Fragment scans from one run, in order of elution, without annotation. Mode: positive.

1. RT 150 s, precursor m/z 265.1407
265.142   1000
207.099   325
249.022   89
249.153   69
207.069   67
124.082   56
105.038   49
185.101   36
248.163   36
83.085   35
187.079   35
208.100   35
220.090   35
120.086   34

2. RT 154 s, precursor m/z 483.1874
481.263   1000
207.102   228
205.087   216
303.125   160
219.102   83
321.131   74
285.112   65
208.104   54
143.052   51
481.187   40
381.154   38
145.047   36
85.028   36
195.096   34

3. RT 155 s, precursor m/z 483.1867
481.262   1000
205.090   222
207.104   214
145.047   86
219.105   84
303.126   74
127.039   73
225.089   65
483.184   60
129.072   51
85.030   46
109.031   43
253.082   41
321.129   41

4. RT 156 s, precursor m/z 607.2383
607.235   1000
365.133   376
445.184   186
267.160   101
295.165   83
307.125   72
366.140   71
189.054   70
337.110   58
291.130   57
353.194   55
285.065   53
213.122   52
297.151   44

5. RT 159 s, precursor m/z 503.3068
89.059   1000
177.111   824
133.084   762
337.100   313
283.170   291
221.138   273
87.045   264
181.046   233
397.242   233
124.075   198
247.094   198
415.246   185
445.196   172
403.090   167

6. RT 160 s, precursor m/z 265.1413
265.143   1000
145.100   77
95.053   68
115.011   55
245.100   55
200.945   50
121.062   46
147.049   46
172.046   46
137.092   45
185.034   45
110.059   43
116.984   42
123.050   42

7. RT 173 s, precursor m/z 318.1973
167.035   1000
133.085   614
89.061   460
177.112   429
149.061   392
150.064   372
147.045   335
155.103   244
257.035   153
165.052   145
221.111   145
295.067   145
123.043   139
195.122   139

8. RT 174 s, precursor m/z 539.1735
539.174   1000
337.112   72
477.169   62
307.149   59
120.079   49
409.100   47
329.085   44
295.155   40
223.129   39
225.054   39
521.184   37
129.165   36
267.161   36
389.095   36

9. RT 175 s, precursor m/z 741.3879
741.386   1000
133.087   30
311.177   27
205.086   25
370.226   23
717.113   22
123.051   21
255.041   19
579.599   18
417.182   18
249.141   17
153.044   17
489.146   17
175.072   16

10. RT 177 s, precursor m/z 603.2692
415.164   1000
263.081   406
245.070   366
416.168   229
227.059   155
264.084   53
209.048   45
246.074   40
433.172   40
181.050   28
417.163   27
281.091   25

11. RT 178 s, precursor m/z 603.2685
415.165   1000
263.081   407
245.070   394
416.167   265
227.057   106
246.070   85
181.051   82
337.107   65
245.039   62
365.139   62
433.170   59
265.145   58
307.160   53
417.169   44

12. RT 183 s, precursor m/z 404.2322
133.085   1000
89.060   825
188.102   487
395.725   460
175.097   449
232.134   441
381.198   308
395.224   266
254.143   259
241.132   251
404.234   251
166.091   224
384.733   205
199.109   179

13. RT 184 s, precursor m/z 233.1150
233.116   1000
177.117   67
209.066   64
141.051   54
174.068   45
190.092   37
211.940   37
105.032   35
215.119   35
208.886   32
227.088   32
197.152   31
215.019   31
172.097   29

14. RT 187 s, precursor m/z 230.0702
230.071   1000
105.033   485
215.023   340
197.013   217
149.058   134
150.062   132
179.000   121
181.040   58
106.036   53
160.991   52
225.063   48
207.054   45
163.029   40
212.100   34

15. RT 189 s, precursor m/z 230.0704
230.070   1000
105.033   635
215.023   334
149.061   259
197.013   225
179.002   158
150.061   102
106.038   80
163.027   76
160.991   62
181.039   62
207.053   60
225.067   57
95.050   32

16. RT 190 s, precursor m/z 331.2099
331.210   1000
149.060   458
105.034   51
230.073   48
329.192   47
255.116   44
301.118   41
209.113   30
231.075   30
150.062   26
297.205   26
167.074   25
213.109   21
95.048   20

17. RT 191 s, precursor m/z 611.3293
611.328   1000
608.316   384
608.819   271
600.338   194
133.087   174
600.841   131
609.311   131
89.060   130
177.113   78
365.138   69
305.155   52
287.149   48
111.046   43
393.223   40

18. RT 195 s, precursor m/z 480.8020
89.060   1000
133.085   947
177.113   480
166.092   309
188.100   228
254.145   217
210.119   202
144.075   187
479.249   187
221.139   172
87.045   153
472.292   152
232.134   136
265.165   131

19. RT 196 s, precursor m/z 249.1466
249.146   1000
200.071   51
176.007   50
187.100   38
130.074   37
97.066   35
190.111   35
95.047   33
243.053   33
129.066   32
135.114   31
97.037   30
176.941   30
210.059   27

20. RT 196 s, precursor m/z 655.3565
655.353   1000
652.341   195
652.859   188
644.367   141
337.105   135
653.342   125
338.106   106
89.060   90
177.117   59
393.214   58
133.088   48
644.881   47
305.149   41
221.142   38

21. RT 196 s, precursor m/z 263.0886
263.091   1000
231.059   363
162.091   203
209.091   176
136.931   168
203.071   164
193.067   148
195.971   148
197.018   145
208.799   137
221.045   133
198.073   129
170.080   125
122.058   113

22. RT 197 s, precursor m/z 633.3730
133.085   1000
89.058   695
319.168   516
630.338   508
195.124   382
239.146   378
148.074   268
319.132   268
631.349   264
177.112   252
309.165   248
195.095   240
327.205   232
611.348   232

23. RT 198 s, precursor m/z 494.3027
89.059   1000
133.087   916
199.125   380
177.114   366
221.140   315
155.098   235
102.067   210
124.082   175
243.154   121
87.044   120
283.179   107
283.151   91
257.127   88
265.165   83

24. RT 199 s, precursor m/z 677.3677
677.364   1000
365.137   428
674.865   377
674.353   253
133.085   229
337.100   202
675.363   194
666.380   162
177.112   151
89.060   130
666.882   124
87.042   100
430.196   97
363.170   95

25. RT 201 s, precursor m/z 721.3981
721.393   1000
718.380   312
718.885   257
710.403   249
719.412   183
472.207   145
710.905   126
181.052   124
89.059   72
305.160   71
481.261   69
473.211   64
711.413   47
331.156   46

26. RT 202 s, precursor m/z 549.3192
337.105   1000
89.059   358
133.087   201
233.079   196
338.108   187
177.114   113
210.118   108
221.138   105
144.077   84
232.131   80
188.101   66
451.160   60
339.106   59
337.192   44

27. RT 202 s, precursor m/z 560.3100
560.310   1000
558.331   122
557.830   110
133.085   110
557.306   85
549.816   74
549.323   67
188.102   66
210.116   64
89.060   53
232.133   52
166.085   51
177.110   36
337.106   34

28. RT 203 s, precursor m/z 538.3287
133.085   1000
89.060   697
177.112   586
155.099   332
199.125   326
221.137   268
87.042   245
134.091   197
178.117   155
365.137   151
535.286   138
536.293   133
243.155   131
325.203   103

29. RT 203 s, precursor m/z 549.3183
337.106   1000
338.106   182
177.113   132
233.079   132
133.085   125
89.059   94
210.116   85
221.139   65
259.081   44
243.148   39
254.144   34
155.100   33
339.112   32
232.133   31

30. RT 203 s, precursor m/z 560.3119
560.311   1000
133.085   170
557.813   163
558.333   116
337.105   86
144.077   82
232.131   77
549.317   68
349.165   64
557.297   61
549.821   57
338.107   53
276.157   49
557.336   49

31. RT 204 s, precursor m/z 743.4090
743.406   1000
740.918   299
741.416   291
740.395   240
133.085   221
732.420   179
732.919   158
733.413   93
177.111   90
393.216   74
89.058   71
287.148   50
305.160   43
438.251   41

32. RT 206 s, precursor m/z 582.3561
89.059   1000
133.085   898
177.110   537
155.101   415
221.141   358
267.156   298
243.153   215
199.122   195
87.042   175
124.083   161
102.071   154
579.356   146
134.089   144
265.165   141

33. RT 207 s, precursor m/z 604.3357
604.333   1000
601.862   176
593.347   134
337.106   93
601.331   79
602.363   74
89.060   68
593.846   60
289.098   58
254.144   54
330.099   54
359.159   52
144.086   51
365.136   49

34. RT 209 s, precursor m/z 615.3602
613.301   1000
365.147   666
89.059   205
133.085   201
366.153   184
321.157   159
490.233   154
303.115   107
276.158   91
337.106   83
221.142   79
491.223   72
232.130   69
166.091   66

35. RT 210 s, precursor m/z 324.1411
249.148   1000
193.127   861
293.119   806
147.082   750
253.088   708
305.176   695
307.229   625
230.221   570
272.177   542
281.134   500
306.167   486
105.070   472
213.126   472
187.157   458

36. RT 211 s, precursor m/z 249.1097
249.111   1000
178.084   37
188.088   35
197.011   32
207.146   31
131.081   28
139.995   28
179.007   28
169.125   25
191.101   25
123.083   25
133.078   25
145.095   25
227.093   25

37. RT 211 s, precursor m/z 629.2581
151.038   1000
313.089   633
89.058   271
281.155   184
107.049   121
133.087   121
177.113   116
314.096   96
627.339   95
399.109   85
169.045   81
221.136   75
608.331   75
134.090   71

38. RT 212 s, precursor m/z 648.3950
337.104   1000
89.060   168
133.087   146
177.113   135
338.106   94
199.122   89
335.187   73
221.139   56
645.875   47
149.061   43
335.153   43
289.154   41
339.123   37
512.175   36

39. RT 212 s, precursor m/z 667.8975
667.898   1000
177.114   445
659.385   437
133.084   407
665.423   335
89.060   277
665.924   257
659.903   243
337.103   220
144.073   176
87.044   156
166.093   156
353.222   153
181.045   147

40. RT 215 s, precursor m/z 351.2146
351.213   1000
349.162   159
349.193   55
263.097   19
314.365   14
303.134   13
76.076   10
149.053   10
315.191   10
153.086   10
333.208   8
333.242   8
229.074   7
185.810   7

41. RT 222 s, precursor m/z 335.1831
335.183   1000
333.097   51
149.060   43
150.064   17
333.169   14
333.216   12
139.114   11
105.031   11
303.191   11
272.005   11
283.147   11
134.095   10
135.118   10
120.057   10

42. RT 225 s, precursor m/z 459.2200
459.218   1000
233.080   479
251.162   125
397.223   114
457.251   83
399.199   68
234.081   55
249.145   53
439.195   53
317.098   50
366.149   49
441.187   48
302.126   47
441.225   45

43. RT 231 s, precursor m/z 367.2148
365.138   1000
367.212   778
213.166   91
167.037   82
149.059   78
365.219   72
123.045   69
149.028   69
349.200   64
216.025   61
331.227   58
136.060   54
186.088   51
365.195   50

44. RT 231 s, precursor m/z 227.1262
227.125   1000
149.059   388
151.110   231
109.097   127
169.130   99
195.017   94
149.094   91
128.983   88
195.087   88
200.103   77
217.073   74
125.090   72
135.075   72
192.147   72

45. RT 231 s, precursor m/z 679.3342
365.138   1000
192.101   782
389.174   712
337.108   443
343.167   417
679.334   415
301.154   403
291.174   385
391.185   320
317.188   305
367.164   218
193.104   216
357.176   214
536.228   174

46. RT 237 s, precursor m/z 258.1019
258.102   1000
215.022   528
197.011   392
197.082   303
163.075   284
105.034   198
179.001   192
164.079   143
206.089   130
216.026   96
160.991   95
240.134   92
106.038   52
177.064   46

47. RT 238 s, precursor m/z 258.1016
258.102   1000
215.023   411
197.012   290
197.082   250
179.002   184
163.075   177
164.078   121
105.033   119
206.090   104
160.992   90
209.067   66
117.089   54
216.028   53
118.095   44

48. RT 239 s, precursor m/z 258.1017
258.101   1000
215.023   431
197.013   258
164.079   184
197.083   157
163.076   141
105.033   115
179.003   112
160.991   89
206.088   85
240.134   58
117.093   51
191.059   36
255.057   35

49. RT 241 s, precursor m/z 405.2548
387.245   1000
369.240   616
351.235   542
323.233   440
217.143   380
125.094   335
388.257   269
245.136   252
305.227   230
189.112   154
370.245   141
199.148   137
295.089   123
403.206   115

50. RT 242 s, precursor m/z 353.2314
353.229   1000
351.216   138
133.099   51
228.119   32
163.079   27
209.112   25
329.118   22
95.049   19
170.086   19
236.085   19
111.084   19
128.061   19
157.108   19
185.134   19

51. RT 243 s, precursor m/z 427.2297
427.233   1000
425.237   158
155.111   94
165.088   74
193.054   59
225.110   57
304.169   55
189.111   53
159.107   51
277.210   49
79.058   48
227.125   48
309.678   48
230.102   46

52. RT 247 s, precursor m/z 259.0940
259.094   1000
204.088   5

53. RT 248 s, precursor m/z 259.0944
259.094   1000
206.091   6

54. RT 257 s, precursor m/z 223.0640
223.063   1000
109.104   302
209.016   153
140.050   133
189.010   117
191.003   117
207.130   117
210.009   117
192.089   113
194.088   113
135.044   109
193.102   109
173.057   105
212.001   101

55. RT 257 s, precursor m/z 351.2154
351.213   1000
349.190   197
247.082   78
349.242   65
307.240   60
341.211   60
167.115   55
171.122   53
347.135   47
207.080   46
121.091   44
184.124   44
251.084   44
275.114   44

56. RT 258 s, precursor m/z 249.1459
249.147   1000
160.081   74
215.170   61
132.045   55
115.114   51
220.073   49
189.127   47
245.064   47
107.078   45
239.127   45
173.128   43
92.065   41
153.093   39
115.070   37

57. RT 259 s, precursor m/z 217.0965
217.098   1000
195.049   118
136.929   72
105.034   52
197.009   50
215.024   48
130.050   44
160.991   36
95.049   34
177.039   34
174.123   33
186.093   33
139.001   31
183.104   31

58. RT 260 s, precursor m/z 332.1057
332.107   1000
149.059   718
140.015   449
177.030   303
150.062   81
105.035   52
195.043   45
312.229   42
276.039   34
294.216   33
330.268   32
295.190   27
273.116   25
316.113   25

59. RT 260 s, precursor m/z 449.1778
449.181   1000
447.278   124
351.205   81
397.311   76
415.320   72
447.201   68
253.189   65
431.312   62
183.121   52
153.092   51
413.305   51
165.169   49
141.001   47
331.152   47

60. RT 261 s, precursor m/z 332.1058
332.107   1000
149.059   719
177.030   367
140.012   182
105.034   75
195.040   67
276.044   59
139.114   28
214.094   27
260.831   27
314.272   27
122.004   26
100.021   25
158.021   24

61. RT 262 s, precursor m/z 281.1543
211.075   1000
281.157   972
197.061   391
181.063   278
182.077   233
225.090   215
207.081   132
199.076   130
197.101   99
166.076   81
209.068   77
258.923   77
195.088   71
263.144   69

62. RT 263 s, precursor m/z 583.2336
583.238   1000
463.193   203
523.216   180
581.346   115
343.148   88
201.131   85
143.080   73
267.158   71
147.085   69
581.300   58
580.361   55
283.139   53
580.284   52
403.177   49

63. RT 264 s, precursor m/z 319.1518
319.148   1000
151.065   109
102.050   98
167.077   98
187.123   68
257.075   66
150.105   59
214.099   59
243.040   59
317.145   59
177.051   57
237.070   57
95.070   55
147.121   55

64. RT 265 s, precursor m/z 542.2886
162.113   1000
542.287   247
483.217   138
163.114   70
484.222   59
539.205   58
337.101   54
243.139   39
125.099   37
261.107   37
539.269   35
149.062   30
188.129   30
525.282   26

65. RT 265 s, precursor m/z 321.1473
319.147   1000
168.064   388
321.152   355
121.067   342
221.064   224
260.138   224
262.023   224
133.084   210
274.152   210
297.686   191
105.031   184
233.041   184
128.059   178
155.034   178

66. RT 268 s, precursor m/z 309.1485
309.151   1000
133.063   197
161.061   183
267.099   166
147.047   154
162.070   147
255.104   96
151.113   89
235.073   88
236.080   78
163.076   71
137.062   70
229.079   67
147.079   63

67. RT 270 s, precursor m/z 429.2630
429.259   1000
427.230   123
395.284   95
95.084   85
356.271   69
125.093   59
163.077   57
315.155   57
395.259   55
185.047   47
418.252   47
355.262   46
163.113   44
196.149   43

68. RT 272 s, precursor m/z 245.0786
245.080   1000
242.135   848
233.130   805
224.124   504
170.077   177
215.118   97
197.103   93
243.138   83
145.098   75
187.027   75
190.098   75
196.089   68
157.052   61
178.988   61

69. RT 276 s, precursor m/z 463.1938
463.193   1000
461.214   76
243.090   57
135.118   54
406.195   45
124.077   44
147.117   43
217.144   42
303.163   42
271.103   41
461.281   40
403.261   38
414.307   35
401.488   33

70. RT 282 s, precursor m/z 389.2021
266.129   1000
238.097   461
210.067   160
140.006   112
219.055   104
182.035   96
321.124   95
163.010   90
267.132   87
237.064   85
306.994   83
154.002   77
201.042   51
363.066   50

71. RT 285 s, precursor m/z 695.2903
695.291   1000
635.269   266
169.099   132
337.106   123
575.237   103
253.159   98
351.217   95
693.424   83
637.274   73
167.084   72
353.202   60
429.243   56
129.068   55
132.090   51

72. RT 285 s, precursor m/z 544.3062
162.112   1000
544.303   328
337.105   293
163.115   70
193.121   47
280.182   39
485.228   38
542.350   37
542.309   36
238.162   35
329.147   33
508.313   33
385.194   31
486.225   31

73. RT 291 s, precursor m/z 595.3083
595.308   1000
593.326   143
592.424   90
593.286   86
593.372   81
209.076   80
435.196   80
592.314   68
279.153   66
308.094   63
280.166   57
592.351   56
123.085   54
293.115   52

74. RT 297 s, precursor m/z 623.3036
623.306   1000
621.418   224
435.203   84
337.106   73
621.354   68
621.288   47
209.079   38
211.096   35
397.217   34
437.216   33
365.129   30
143.109   29
379.128   27
504.298   26

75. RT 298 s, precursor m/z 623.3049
623.307   1000
621.422   525
621.336   127
435.203   124
233.084   72
136.976   71
267.162   71
395.229   65
607.338   65
245.130   64
301.164   60
337.102   60
415.230   60
96.059   58

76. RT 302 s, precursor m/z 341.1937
341.195   1000
163.075   650
105.033   213
339.106   107
339.176   70
232.144   65
209.123   63
297.194   62
298.145   58
86.104   57
339.255   57
247.075   55
253.187   55
204.047   53

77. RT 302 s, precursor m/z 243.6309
223.122   1000
232.124   659
241.127   614
85.105   477
231.111   421
161.067   375
195.103   375
214.080   341
133.107   330
192.133   330
209.152   296
154.943   284
157.099   273
217.008   250

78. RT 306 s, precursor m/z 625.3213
625.322   1000
437.216   145
623.306   108
211.088   84
125.093   75
622.027   69
227.125   62
135.118   59
438.219   59
283.147   50
622.378   47
213.123   46
389.228   46
193.006   45

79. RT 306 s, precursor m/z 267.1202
267.123   1000
209.157   78
125.133   73
247.169   66
149.096   64
169.085   64
215.017   64
203.027   59
225.137   59
198.989   57
113.057   52
95.088   50
179.004   50
148.108   47

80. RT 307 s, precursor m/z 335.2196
335.222   1000
149.060   97
333.207   69
150.059   35
109.067   32
301.201   30
181.167   28
249.102   26
308.895   26
248.822   21
297.171   21
333.173   21
152.072   20
193.120   20

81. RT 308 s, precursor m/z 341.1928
341.191   1000
163.075   718
339.111   159
105.034   152
164.079   78
339.246   64
135.081   60
325.200   47
319.693   43
135.121   40
284.131   38
257.080   37
151.113   35
325.160   33

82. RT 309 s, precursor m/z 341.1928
341.193   1000
163.075   312
105.033   121
339.113   39
163.044   33
285.135   28
149.058   26
339.172   26
323.248   25
248.129   23
112.123   22
187.149   22
211.117   22
139.077   21

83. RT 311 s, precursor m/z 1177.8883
357.279   1000
785.591   357
358.283   222
786.597   186
375.289   120
787.597   58
359.284   37
339.270   33
275.199   26
175.146   23
749.563   20

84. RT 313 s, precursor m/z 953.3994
953.407   1000
893.381   189
391.227   145
311.124   131
833.364   119
887.391   108
894.379   105
714.334   103
167.085   98
169.092   87
653.293   82
705.858   80
441.018   79
295.229   77

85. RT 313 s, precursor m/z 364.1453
341.131   1000
154.933   521
177.132   469
172.939   398
190.119   388
124.124   377
163.094   377
343.137   377
193.113   367
190.908   347
147.113   337
99.083   326
231.931   326
347.147   326

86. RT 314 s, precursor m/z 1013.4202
1013.424   1000
953.403   208
893.368   99
833.362   86
954.411   76
331.208   73
167.085   67
195.119   60
165.070   53
714.329   52
311.132   51
391.219   46
145.103   45
773.352   42

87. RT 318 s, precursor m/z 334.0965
149.060   1000
334.097   201
150.063   128
105.033   100
215.023   27
197.011   22

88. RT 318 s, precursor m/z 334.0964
149.059   1000
334.097   246
150.063   134
105.033   126
215.022   41
179.002   21

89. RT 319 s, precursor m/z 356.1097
149.060   1000
356.112   258
105.033   133
197.012   59
215.022   49
311.076   35
106.038   28
337.251   25
178.999   24

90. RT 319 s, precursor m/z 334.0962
149.059   1000
334.096   225
105.033   147
150.063   129
215.022   33
179.001   26
197.013   22

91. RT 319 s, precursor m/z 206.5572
105.034   1000
197.014   211
204.055   211
179.000   180
195.044   178
95.050   97
106.039   81
165.086   81
195.007   74
168.994   64
124.084   59
160.988   59
83.058   51
194.974   48

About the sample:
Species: Homo sapiens
MS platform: maXis
Sample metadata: material: feces
Title: Danone fermentation study
Tags: fecal, fermentation, fermented foods
